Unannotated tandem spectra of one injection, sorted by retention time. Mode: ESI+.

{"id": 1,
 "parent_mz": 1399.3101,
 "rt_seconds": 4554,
 "peakList": [[311.332,7],[341.349,9],[531.612,9],[551.866,13],[570.585,11],[587.705,12],[597.691,10],[613.700,7],[653.622,14],[749.691,8],[766.869,11],[944.051,11],[967.968,10],[977.094,18],[1048.018,8],[1056.844,7],[1099.151,14],[1144.961,13],[1146.101,8],[1151.015,7],[1272.335,7],[1328.253,14],[1339.208,24],[1353.499,7],[1357.503,10],[1368.619,11],[1381.533,26],[1382.521,100]]}

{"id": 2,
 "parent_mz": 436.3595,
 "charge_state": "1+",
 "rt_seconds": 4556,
 "peakList": [[99.026,2],[100.062,68],[109.096,1],[113.055,1],[123.106,2],[141.074,2],[151.118,1],[193.065,1],[276.246,1],[306.174,2],[319.144,1],[322.953,4],[324.010,2],[324.954,4],[337.224,3],[373.174,2],[376.274,3],[377.268,2],[378.328,3],[379.984,2],[381.119,1],[391.253,100],[400.355,2],[401.188,3],[418.370,21],[419.339,8],[420.199,1]]}

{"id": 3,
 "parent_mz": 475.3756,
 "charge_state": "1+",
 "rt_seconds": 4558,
 "peakList": [[85.106,6],[99.134,10],[113.100,6],[141.073,16],[148.996,6],[155.078,13],[169.215,13],[205.051,4],[237.116,12],[238.101,6],[239.101,10],[289.165,24],[303.163,16],[307.212,17],[313.170,4],[317.298,12],[321.299,9],[335.249,10],[363.243,16],[387.314,6],[401.334,4],[415.120,16],[417.350,8],[419.168,100],[419.973,4],[439.395,8],[457.330,69],[458.389,17]]}

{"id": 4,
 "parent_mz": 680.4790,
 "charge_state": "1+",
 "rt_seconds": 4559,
 "peakList": [[486.474,2],[492.366,2],[551.409,2],[552.446,3],[562.560,2],[563.567,2],[567.853,4],[577.019,2],[581.555,4],[590.660,2],[604.752,4],[605.454,2],[606.501,8],[608.551,5],[617.670,3],[620.653,5],[621.619,2],[622.502,5],[623.528,3],[624.441,32],[627.295,3],[634.866,2],[635.726,4],[636.679,2],[644.723,4],[645.647,5],[662.462,100],[663.558,21]]}

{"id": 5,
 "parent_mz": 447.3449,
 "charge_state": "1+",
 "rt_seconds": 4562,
 "peakList": [[85.109,15],[99.090,14],[141.044,65],[148.981,6],[166.940,1],[287.299,1],[289.059,100],[307.139,30],[429.320,1]]}

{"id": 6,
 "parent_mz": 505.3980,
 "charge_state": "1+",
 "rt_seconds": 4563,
 "peakList": [[137.148,5],[151.126,6],[175.147,4],[185.152,6],[281.180,7],[283.109,6],[343.112,4],[351.266,4],[357.272,4],[377.368,4],[403.458,5],[406.257,5],[431.334,6],[435.496,9],[443.490,5],[445.320,8],[447.343,14],[449.463,4],[455.235,4],[459.281,7],[460.379,14],[463.374,4],[469.514,14],[470.492,4],[486.576,14],[487.518,100],[488.438,17],[496.951,13]]}

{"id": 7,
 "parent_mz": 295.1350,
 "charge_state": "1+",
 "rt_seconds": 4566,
 "peakList": [[123.059,7],[125.058,3],[136.984,8],[139.128,3],[149.158,13],[159.144,4],[165.149,3],[179.155,8],[181.101,3],[183.159,3],[193.077,3],[195.099,3],[197.225,3],[207.152,7],[219.249,3],[221.226,4],[235.093,17],[237.092,73],[238.216,4],[241.216,5],[249.265,9],[253.154,8],[259.233,10],[263.259,5],[267.336,5],[276.180,3],[277.213,100],[278.241,12]]}

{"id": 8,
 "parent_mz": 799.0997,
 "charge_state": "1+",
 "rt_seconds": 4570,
 "peakList": [[184.024,27],[411.247,6],[429.088,15],[524.577,6],[525.601,9],[547.414,9],[605.033,10],[637.027,6],[681.570,7],[683.577,7],[700.684,8],[711.639,9],[735.683,6],[737.692,8],[738.616,13],[739.597,48],[740.774,32],[752.757,6],[754.151,9],[755.481,8],[756.247,6],[762.752,7],[763.668,13],[764.700,7],[780.807,85],[781.747,100],[782.735,10],[789.740,6]]}

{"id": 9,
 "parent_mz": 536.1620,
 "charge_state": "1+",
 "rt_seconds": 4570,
 "peakList": [[95.085,2],[100.112,13],[109.101,1],[147.065,4],[149.044,61],[167.055,14],[221.084,12],[223.062,11],[225.042,5],[239.094,6],[281.050,73],[283.030,2],[297.079,1],[299.061,100],[326.964,6],[341.017,10],[344.975,26],[355.067,2],[358.844,1],[359.027,16],[415.035,39],[417.856,4],[476.867,2]]}

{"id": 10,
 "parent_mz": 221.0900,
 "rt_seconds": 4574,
 "peakList": [[90.952,2],[102.952,3],[104.968,8],[116.968,6],[118.983,68],[132.999,5],[136.994,2],[160.926,1],[161.030,45],[161.095,1],[161.132,1],[163.111,1],[175.111,1],[179.041,15],[179.105,1],[203.142,1],[203.179,1],[221.087,100]]}

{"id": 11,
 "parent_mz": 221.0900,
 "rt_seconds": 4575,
 "peakList": [[83.118,2],[95.084,3],[97.001,2],[119.016,2],[121.057,1],[123.047,3],[125.124,2],[126.946,1],[133.037,6],[137.073,5],[145.063,2],[147.135,5],[149.110,3],[151.095,5],[160.992,31],[162.118,3],[163.172,18],[165.114,10],[166.993,2],[175.162,8],[177.207,4],[178.077,1],[179.114,11],[185.072,3],[193.186,9],[203.066,100],[204.019,5],[205.164,1]]}

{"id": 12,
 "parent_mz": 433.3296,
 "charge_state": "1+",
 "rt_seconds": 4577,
 "peakList": [[99.112,15],[127.061,59],[141.072,65],[148.948,23],[167.071,3],[209.000,3],[211.007,4],[273.283,2],[275.074,100],[275.936,2],[289.046,98],[290.055,2],[293.136,31],[307.159,28],[318.972,5],[320.920,44],[321.961,2],[322.884,30],[345.255,2],[359.328,1],[373.271,3],[375.116,2],[387.466,2],[389.383,1],[397.139,3],[415.252,26],[416.294,8],[424.877,2]]}

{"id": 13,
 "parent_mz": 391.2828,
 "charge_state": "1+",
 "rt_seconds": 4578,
 "peakList": [[71.103,13],[113.099,32],[149.004,100],[166.994,23],[233.083,2],[247.167,1],[251.147,1],[261.022,22],[279.118,95],[279.924,3],[289.177,1],[331.244,2],[333.249,2],[349.284,1],[355.304,2],[373.313,12],[374.310,3]]}

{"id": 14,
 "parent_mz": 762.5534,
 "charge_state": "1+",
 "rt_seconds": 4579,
 "peakList": [[100.112,100],[124.999,1],[184.072,75],[185.076,2],[495.264,8],[551.326,15],[607.389,11],[663.451,3]]}

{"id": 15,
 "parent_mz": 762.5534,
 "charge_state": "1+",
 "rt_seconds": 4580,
 "peakList": [[183.972,16],[283.052,1],[505.264,1],[577.544,2],[607.434,8],[662.438,2],[663.466,100],[664.446,1],[702.567,2],[726.928,1],[744.054,3],[744.769,7],[745.685,2]]}

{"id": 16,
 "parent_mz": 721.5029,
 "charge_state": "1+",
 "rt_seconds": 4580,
 "peakList": [[100.112,12],[110.012,4],[184.072,100],[185.076,12],[238.901,4],[257.087,4],[294.921,4],[386.951,4],[407.252,4],[450.801,4],[599.118,5],[649.761,4],[715.390,4],[715.442,3]]}

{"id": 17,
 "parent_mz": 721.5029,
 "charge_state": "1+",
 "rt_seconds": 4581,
 "peakList": [[184.085,23],[255.077,5],[269.134,6],[369.317,7],[393.307,7],[435.385,6],[479.431,12],[485.438,8],[491.151,5],[493.557,5],[559.452,7],[573.543,6],[578.615,10],[589.487,12],[591.493,8],[620.458,6],[622.610,6],[633.419,8],[645.648,10],[647.556,11],[661.434,55],[663.482,10],[675.430,12],[676.670,9],[686.534,9],[689.616,9],[703.587,100],[704.591,27]]}

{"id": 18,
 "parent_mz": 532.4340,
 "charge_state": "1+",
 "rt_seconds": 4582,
 "peakList": [[123.114,4],[157.044,2],[184.155,3],[209.020,2],[326.258,3],[381.379,4],[391.354,3],[402.250,6],[403.350,4],[406.449,2],[415.162,4],[433.303,55],[444.290,3],[445.492,3],[456.345,6],[469.240,5],[471.349,3],[472.376,8],[474.365,9],[476.526,3],[481.388,2],[486.269,6],[487.368,7],[496.717,4],[497.369,5],[514.446,67],[515.387,100],[516.208,4]]}

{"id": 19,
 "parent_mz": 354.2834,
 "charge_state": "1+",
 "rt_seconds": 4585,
 "peakList": [[100.131,1],[103.066,100],[119.105,1],[175.037,74],[175.831,2],[335.368,2],[336.403,9],[337.200,30],[337.833,1]]}

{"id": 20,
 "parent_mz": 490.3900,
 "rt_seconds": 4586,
 "peakList": [[100.096,6],[123.077,8],[140.989,8],[153.037,5],[225.058,5],[308.150,4],[331.130,4],[332.094,7],[360.418,4],[373.302,6],[391.321,100],[392.156,6],[402.224,8],[409.240,4],[416.334,8],[419.960,4],[427.299,6],[430.359,24],[431.462,5],[432.350,13],[439.299,10],[445.393,48],[447.339,5],[455.284,16],[471.504,14],[472.361,87],[473.316,53],[481.405,7]]}

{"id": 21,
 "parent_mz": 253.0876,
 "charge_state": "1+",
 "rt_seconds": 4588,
 "peakList": [[95.101,1],[113.083,2],[121.128,2],[123.105,4],[125.033,2],[135.069,1],[137.161,4],[139.073,2],[143.128,1],[147.139,2],[151.128,3],[153.103,1],[161.137,1],[165.135,2],[168.994,9],[176.979,2],[179.107,3],[181.162,2],[193.130,15],[194.996,20],[196.001,3],[197.114,4],[207.102,7],[209.176,1],[211.028,100],[217.145,12],[235.126,58],[236.181,3]]}

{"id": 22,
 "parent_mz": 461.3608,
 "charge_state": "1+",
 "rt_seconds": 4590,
 "peakList": [[97.101,2],[100.112,11],[101.115,4],[101.947,2],[105.882,2],[112.898,2],[133.040,2],[146.979,2],[149.023,100],[195.030,3],[212.956,2],[271.828,2],[291.110,3],[291.363,2],[317.231,2],[387.170,9],[449.121,3]]}

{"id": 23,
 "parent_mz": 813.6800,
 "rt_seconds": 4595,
 "peakList": [[183.962,100],[184.790,2],[511.418,1],[549.508,1],[619.196,2],[627.692,2],[628.603,19],[672.707,1],[673.481,2],[681.538,1],[683.559,2],[737.419,2],[739.619,2],[753.689,3],[754.615,3],[755.677,3],[756.914,1],[757.795,1],[767.849,2],[769.763,1],[770.743,1],[777.753,2],[778.852,3],[794.935,5],[795.758,43],[796.639,5]]}

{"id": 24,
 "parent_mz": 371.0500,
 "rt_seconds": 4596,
 "peakList": [[111.062,4],[128.973,18],[147.013,18],[161.081,3],[194.984,21],[203.067,2],[237.149,3],[241.199,17],[253.168,3],[255.144,2],[259.158,64],[268.257,3],[268.931,4],[283.164,2],[286.895,3],[294.907,10],[309.300,3],[310.225,3],[311.090,14],[325.311,5],[328.959,100],[329.655,3],[335.256,3],[352.240,11],[353.168,44],[354.279,7],[355.056,53],[355.753,3]]}

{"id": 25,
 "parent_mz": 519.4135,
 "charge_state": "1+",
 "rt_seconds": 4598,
 "peakList": [[151.079,5],[181.093,4],[195.008,4],[211.118,3],[255.139,5],[281.109,4],[313.202,6],[387.247,5],[389.414,3],[419.405,9],[420.353,8],[421.390,3],[431.362,6],[443.323,8],[445.366,5],[447.364,3],[457.528,4],[459.323,14],[460.352,6],[461.386,15],[473.388,7],[474.399,5],[475.435,4],[477.404,3],[483.369,8],[501.330,100],[502.296,20],[503.217,13]]}

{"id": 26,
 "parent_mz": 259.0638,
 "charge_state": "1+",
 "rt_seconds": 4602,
 "peakList": [[120.843,2],[127.117,2],[135.095,3],[137.151,3],[139.146,2],[149.169,7],[157.046,2],[163.212,2],[167.207,5],[172.178,2],[173.038,2],[175.174,6],[179.017,3],[183.167,2],[184.103,3],[185.179,10],[195.176,3],[199.081,36],[200.216,3],[201.109,16],[213.191,8],[215.206,7],[217.040,27],[218.004,3],[226.259,2],[241.053,100],[242.133,31],[245.086,7]]}

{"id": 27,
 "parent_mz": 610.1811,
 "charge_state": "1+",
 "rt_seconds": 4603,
 "peakList": [[100.112,6],[149.044,15],[167.055,3],[221.083,26],[225.042,2],[239.094,12],[266.998,4],[268.978,1],[281.050,15],[283.262,6],[285.009,31],[299.060,16],[311.294,1],[326.963,1],[344.975,6],[355.069,100],[373.078,1],[400.984,11],[415.035,10],[418.994,6],[489.051,2]]}

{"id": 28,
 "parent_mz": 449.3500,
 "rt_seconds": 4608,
 "peakList": [[85.104,31],[99.052,18],[100.090,12],[141.030,81],[142.074,71],[143.086,16],[149.062,7],[150.018,5],[151.053,6],[237.208,3],[289.171,50],[290.131,87],[291.147,100],[307.201,7],[308.213,28],[309.193,34],[323.283,3],[331.321,4],[337.277,4],[347.294,3],[389.302,16],[391.211,7],[404.301,3],[413.293,7],[430.351,5],[431.356,73],[432.288,12],[433.121,4]]}

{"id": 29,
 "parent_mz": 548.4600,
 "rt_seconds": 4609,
 "peakList": [[94.913,2],[95.086,3],[99.044,3],[100.112,100],[101.115,12],[106.975,2],[123.080,3],[167.923,3],[298.252,3],[525.093,3]]}

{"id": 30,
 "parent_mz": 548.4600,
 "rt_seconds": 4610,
 "peakList": [[305.200,11],[306.065,13],[348.155,7],[417.288,5],[418.307,16],[431.435,9],[434.496,5],[435.263,5],[436.457,6],[447.794,10],[448.435,22],[449.340,45],[460.331,5],[474.381,5],[475.510,15],[488.487,15],[489.460,9],[490.396,21],[503.443,10],[504.368,6],[505.472,5],[512.367,14],[513.475,10],[529.601,14],[530.489,100],[531.389,47],[532.374,9],[539.996,6]]}

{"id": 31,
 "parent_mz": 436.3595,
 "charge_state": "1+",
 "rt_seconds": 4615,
 "peakList": [[100.124,73],[113.034,2],[123.127,2],[291.149,1],[306.229,2],[309.363,1],[322.328,2],[323.026,5],[323.996,3],[325.017,5],[337.410,2],[348.287,1],[364.316,2],[373.301,1],[376.345,3],[377.255,3],[378.270,3],[379.469,3],[380.410,1],[390.125,3],[391.301,100],[392.161,3],[393.344,2],[394.365,2],[400.479,2],[401.346,3],[418.325,28],[419.398,15]]}

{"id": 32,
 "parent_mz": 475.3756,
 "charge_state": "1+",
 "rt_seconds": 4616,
 "peakList": [[99.006,9],[113.109,8],[141.125,20],[148.982,8],[155.156,13],[169.040,9],[237.109,9],[238.081,7],[239.042,9],[289.177,27],[303.188,18],[307.214,18],[317.067,15],[321.244,11],[335.173,10],[345.221,4],[363.149,15],[377.312,4],[387.302,5],[401.205,5],[415.254,7],[417.309,15],[418.486,6],[419.270,100],[420.149,5],[439.411,4],[457.350,70],[458.213,14]]}

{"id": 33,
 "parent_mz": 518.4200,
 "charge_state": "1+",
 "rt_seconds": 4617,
 "peakList": [[123.032,7],[124.980,7],[135.005,7],[191.147,6],[346.239,7],[383.199,7],[386.344,7],[388.253,7],[401.278,13],[419.324,77],[437.277,10],[442.417,6],[447.423,7],[455.270,14],[457.264,6],[458.390,28],[459.433,11],[460.374,16],[461.253,10],[473.455,46],[474.510,6],[475.460,6],[476.486,9],[483.147,36],[484.191,6],[499.509,30],[500.395,100],[501.357,76]]}

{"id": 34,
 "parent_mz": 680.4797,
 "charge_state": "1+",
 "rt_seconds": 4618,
 "peakList": [[351.236,2],[490.391,2],[494.505,3],[506.374,2],[517.345,2],[535.238,2],[545.409,2],[568.398,4],[581.506,1],[592.331,2],[599.605,2],[604.511,1],[605.405,2],[606.565,5],[608.503,3],[617.851,2],[620.488,7],[622.613,2],[623.484,4],[624.465,28],[627.056,6],[634.538,1],[635.426,2],[636.658,2],[644.768,4],[645.552,3],[662.450,100],[663.531,22]]}

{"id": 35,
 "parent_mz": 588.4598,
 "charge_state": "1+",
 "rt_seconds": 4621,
 "peakList": [[142.005,24],[157.062,4],[325.235,4],[339.286,4],[367.253,6],[403.795,5],[442.295,6],[453.378,4],[458.246,6],[470.345,6],[471.277,4],[489.242,20],[512.404,9],[514.314,7],[516.591,5],[525.383,5],[528.452,18],[529.389,8],[530.273,26],[542.404,6],[544.810,6],[546.613,8],[552.466,13],[553.474,11],[558.225,5],[570.359,100],[571.392,63],[579.627,6]]}

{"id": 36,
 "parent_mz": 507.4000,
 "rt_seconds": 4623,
 "peakList": [[151.127,2],[225.082,3],[253.143,3],[271.141,3],[335.187,3],[361.366,2],[389.273,3],[419.383,5],[429.163,4],[431.363,3],[433.493,3],[443.781,4],[446.457,2],[447.338,16],[448.461,12],[449.453,12],[450.132,7],[460.487,3],[461.458,13],[462.401,100],[463.372,5],[464.358,3],[465.542,3],[471.432,14],[473.239,2],[488.799,8],[489.443,90],[490.381,14]]}

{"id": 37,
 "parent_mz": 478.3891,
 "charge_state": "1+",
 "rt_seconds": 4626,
 "peakList": [[100.114,2],[123.090,2],[179.114,1],[348.286,2],[361.281,1],[378.441,2],[379.302,3],[404.439,3],[415.246,2],[418.261,5],[420.348,6],[421.347,1],[422.486,1],[423.281,1],[427.380,1],[433.284,100],[434.262,2],[436.415,1],[442.424,3],[443.344,2],[460.379,23],[461.246,11]]}

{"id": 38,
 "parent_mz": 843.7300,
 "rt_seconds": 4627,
 "peakList": [[183.976,100],[293.286,2],[395.310,2],[497.459,3],[523.365,2],[587.621,5],[627.592,2],[637.563,2],[658.786,3],[665.868,3],[671.667,2],[713.622,6],[723.474,2],[726.507,2],[727.675,3],[753.937,3],[765.886,3],[766.732,3],[783.712,11],[784.847,2],[785.891,6],[797.820,2],[799.931,5],[800.814,2],[807.847,5],[808.777,3],[825.824,81],[826.769,13]]}

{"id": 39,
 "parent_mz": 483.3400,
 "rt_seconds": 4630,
 "peakList": [[181.173,6],[227.117,6],[237.173,7],[251.143,5],[255.118,6],[259.140,12],[295.179,8],[309.205,6],[311.227,6],[325.130,6],[329.212,12],[335.219,6],[343.302,14],[353.286,9],[365.334,6],[384.302,5],[407.210,8],[409.290,14],[421.257,7],[423.320,28],[424.332,6],[425.176,27],[437.426,12],[438.523,11],[447.443,9],[465.308,100],[466.354,61],[475.002,5]]}

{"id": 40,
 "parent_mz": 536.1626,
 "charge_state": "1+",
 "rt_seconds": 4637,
 "peakList": [[95.086,1],[100.112,10],[109.100,2],[147.065,4],[149.044,58],[167.055,14],[221.084,13],[223.063,12],[225.041,4],[239.094,5],[281.050,77],[283.029,1],[297.082,1],[299.061,100],[326.964,6],[341.016,11],[344.975,26],[355.070,2],[359.027,14],[415.035,46],[417.857,4],[476.869,4],[503.102,2]]}

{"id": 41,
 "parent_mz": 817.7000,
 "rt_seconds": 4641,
 "peakList": [[184.017,100],[184.985,16],[185.975,9],[341.036,1],[443.340,2],[521.466,2],[547.358,2],[627.487,2],[628.432,2],[632.616,5],[676.896,2],[677.673,2],[685.656,2],[687.709,2],[729.744,2],[743.650,2],[753.798,3],[757.694,6],[758.739,2],[759.862,4],[761.049,2],[773.603,3],[774.727,2],[775.593,2],[781.855,5],[798.964,9],[799.724,45],[800.687,9]]}

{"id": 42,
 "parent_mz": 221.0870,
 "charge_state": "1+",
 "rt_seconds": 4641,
 "peakList": [[90.952,4],[102.952,6],[104.968,14],[116.968,10],[118.983,100],[132.999,5],[136.994,2],[161.030,36],[177.048,2],[179.041,17],[221.086,37]]}

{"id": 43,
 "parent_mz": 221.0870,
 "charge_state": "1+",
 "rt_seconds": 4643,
 "peakList": [[99.123,3],[105.029,2],[111.053,3],[118.974,2],[121.121,6],[123.092,6],[125.140,5],[135.143,2],[137.040,10],[147.152,2],[149.134,2],[151.093,10],[159.032,3],[160.054,2],[161.069,38],[162.081,2],[163.060,15],[164.170,6],[165.051,9],[175.198,14],[177.050,4],[179.220,13],[180.036,3],[185.141,2],[186.012,2],[193.071,6],[203.082,100],[204.002,10]]}

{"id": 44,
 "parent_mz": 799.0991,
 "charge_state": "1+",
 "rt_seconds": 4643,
 "peakList": [[100.112,23],[107.014,5],[116.971,6],[146.981,10],[184.072,100],[185.077,13],[205.835,6],[280.801,6],[314.922,14],[428.060,9],[429.063,38],[492.562,6],[589.483,5],[592.644,6],[604.965,6]]}

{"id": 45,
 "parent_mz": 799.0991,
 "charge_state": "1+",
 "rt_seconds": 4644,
 "peakList": [[184.026,11],[411.140,10],[429.088,18],[524.562,11],[547.552,17],[552.536,8],[587.254,7],[605.152,8],[635.603,9],[637.530,7],[657.693,16],[681.701,8],[697.709,8],[711.809,9],[724.450,7],[725.598,16],[738.756,26],[739.629,92],[740.656,53],[741.718,7],[753.658,8],[755.708,9],[756.632,11],[763.720,16],[765.634,8],[780.788,75],[781.739,100],[782.733,10]]}

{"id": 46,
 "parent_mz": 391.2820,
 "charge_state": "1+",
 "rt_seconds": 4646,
 "peakList": [[113.069,31],[148.969,91],[166.982,21],[233.167,1],[247.115,1],[251.182,2],[261.066,23],[279.113,100],[331.186,2],[334.344,1],[373.294,13],[374.248,2]]}

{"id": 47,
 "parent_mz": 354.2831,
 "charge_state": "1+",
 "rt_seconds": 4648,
 "peakList": [[103.111,100],[175.119,69],[337.275,30]]}

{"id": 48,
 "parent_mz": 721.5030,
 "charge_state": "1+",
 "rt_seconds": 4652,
 "peakList": [[100.112,12],[101.065,4],[109.101,5],[115.036,3],[123.116,4],[125.088,4],[167.174,3],[176.895,4],[184.073,100],[185.076,16],[194.019,4],[199.250,4],[222.931,4],[279.948,4],[285.066,3],[286.831,4],[292.051,3],[292.180,4],[335.313,3],[402.179,3],[515.150,3],[669.878,4],[680.388,4]]}

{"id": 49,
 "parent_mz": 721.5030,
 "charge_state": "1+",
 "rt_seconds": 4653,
 "peakList": [[184.043,27],[185.038,8],[325.177,7],[477.303,10],[485.380,12],[511.609,9],[535.400,7],[575.440,12],[578.557,7],[580.762,7],[591.422,25],[595.396,7],[605.615,12],[623.613,12],[633.335,9],[645.203,8],[647.598,11],[661.540,66],[663.226,20],[663.866,7],[664.617,10],[675.678,11],[676.765,7],[677.626,7],[687.450,6],[702.726,21],[703.597,100],[704.526,28]]}

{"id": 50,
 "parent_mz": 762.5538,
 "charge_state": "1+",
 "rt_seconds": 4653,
 "peakList": [[100.112,100],[125.000,2],[184.073,82],[185.076,2],[186.077,1],[495.264,8],[551.327,16],[607.390,10],[663.451,3]]}

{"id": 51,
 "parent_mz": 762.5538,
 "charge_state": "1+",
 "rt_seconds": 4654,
 "peakList": [[184.028,16],[507.232,1],[577.599,2],[607.437,9],[663.479,100],[664.574,2],[702.591,1],[744.855,6],[745.771,2]]}

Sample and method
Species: Mus musculus
Acquired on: LTQ Orbitrap Velos
Study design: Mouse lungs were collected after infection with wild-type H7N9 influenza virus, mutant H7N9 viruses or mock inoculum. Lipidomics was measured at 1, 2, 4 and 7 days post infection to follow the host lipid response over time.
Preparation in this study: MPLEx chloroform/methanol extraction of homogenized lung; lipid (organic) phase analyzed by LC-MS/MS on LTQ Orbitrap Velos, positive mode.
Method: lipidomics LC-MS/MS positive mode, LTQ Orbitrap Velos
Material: lung
Time: 2 days
Title: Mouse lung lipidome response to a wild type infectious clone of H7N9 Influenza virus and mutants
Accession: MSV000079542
